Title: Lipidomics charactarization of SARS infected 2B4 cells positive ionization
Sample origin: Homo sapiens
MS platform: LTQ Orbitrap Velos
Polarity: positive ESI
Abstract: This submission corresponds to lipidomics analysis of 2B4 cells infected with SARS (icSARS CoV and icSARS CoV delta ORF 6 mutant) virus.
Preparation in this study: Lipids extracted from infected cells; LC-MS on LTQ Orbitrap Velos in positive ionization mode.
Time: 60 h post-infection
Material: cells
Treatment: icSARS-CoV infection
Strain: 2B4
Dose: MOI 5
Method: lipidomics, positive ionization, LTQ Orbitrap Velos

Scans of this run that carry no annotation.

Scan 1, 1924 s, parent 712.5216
• 696.4344: 67
• 695.5534: 42
• 657.3985: 31
• 654.4202: 32
• 577.5917: 23
• 184.9822: 164
• 183.9990: 999

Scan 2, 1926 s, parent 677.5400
• 186.0762: 125
• 185.0755: 285
• 184.0719: 999

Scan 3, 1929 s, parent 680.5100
• 186.0760: 127
• 185.0752: 264
• 184.0717: 999
• 124.9986: 35

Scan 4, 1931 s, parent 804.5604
• 786.6187: 78
• 619.5484: 301
• 606.2079: 43
• 605.5337: 999
• 183.9857: 251

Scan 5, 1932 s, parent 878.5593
• 860.6528: 517
• 693.6547: 44
• 605.6469: 27
• 579.5649: 40
• 578.5671: 23
• 577.5363: 23
• 568.3286: 79
• 554.4795: 30
• 550.3328: 37
• 536.5007: 100
• 184.7817: 25
• 183.9908: 999

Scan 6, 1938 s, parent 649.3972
• 593.3303: 75
• 537.2712: 938
• 536.2993: 21
• 481.2095: 999
• 425.1473: 412
• 387.1678: 23
• 369.0850: 61
• 185.0760: 28
• 184.0718: 256

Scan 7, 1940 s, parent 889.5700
• 881.6720: 29
• 880.9848: 39
• 872.5433: 63
• 871.6016: 313
• 860.6937: 23
• 854.6688: 26
• 853.7212: 27
• 845.7895: 45
• 843.7457: 26
• 830.6892: 27
• 815.9097: 46
• 811.6125: 24
• 704.6899: 43
• 649.6127: 23
• 629.5415: 999
• 628.7253: 177
• 627.6121: 137
• 607.6731: 113
• 605.4505: 50
• 604.5657: 39
• 583.3086: 24
• 505.2322: 219
• 407.3532: 37
• 343.1993: 24
• 341.3579: 38
• 285.0037: 38
• 284.0277: 39
• 282.9796: 146

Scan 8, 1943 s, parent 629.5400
• 612.5023: 22
• 611.5314: 54
• 573.4384: 43
• 555.5242: 34
• 345.2462: 227
• 343.2940: 193
• 342.3008: 478
• 341.2878: 999
• 339.2350: 22
• 327.2602: 27
• 289.2008: 63
• 271.2053: 87
• 270.2162: 29
• 269.2141: 29
• 267.2341: 45
• 205.1260: 20
• 203.1187: 26
• 201.1054: 22
• 189.1165: 23
• 175.1681: 22
• 173.0717: 20
• 163.0841: 27
• 159.0703: 21

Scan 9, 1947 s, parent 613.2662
• 596.1796: 999
• 339.9830: 170
• 239.1715: 393

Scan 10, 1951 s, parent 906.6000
• 894.9808: 112
• 889.7286: 406
• 888.7093: 999
• 870.6508: 92
• 869.1331: 151
• 862.6553: 94
• 848.2587: 55
• 847.4271: 140
• 805.7903: 59
• 804.6846: 49
• 797.4644: 59
• 770.5344: 76
• 765.6382: 55
• 734.6046: 85
• 721.5082: 109
• 702.5422: 92
• 679.4636: 74
• 649.7663: 81
• 648.6102: 119
• 647.8545: 54
• 646.6024: 987
• 645.9876: 192
• 644.5441: 58
• 640.9873: 80
• 639.3433: 59
• 627.6742: 64
• 623.4999: 72
• 607.4675: 53

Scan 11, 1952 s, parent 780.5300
• 762.5773: 33
• 639.6011: 51
• 548.3759: 150
• 547.3638: 257
• 530.3441: 27
• 529.3753: 56
• 186.0029: 81
• 184.9910: 225
• 184.0004: 999

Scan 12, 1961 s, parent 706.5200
• 650.4189: 30
• 636.3414: 25
• 622.2806: 34
• 608.2463: 31
• 594.2074: 34
• 580.2719: 40
• 566.1985: 44
• 552.1690: 38
• 538.1625: 31
• 524.1055: 27
• 349.3334: 74
• 339.9714: 131
• 331.3018: 22
• 186.0313: 102
• 185.0394: 255
• 184.0302: 999
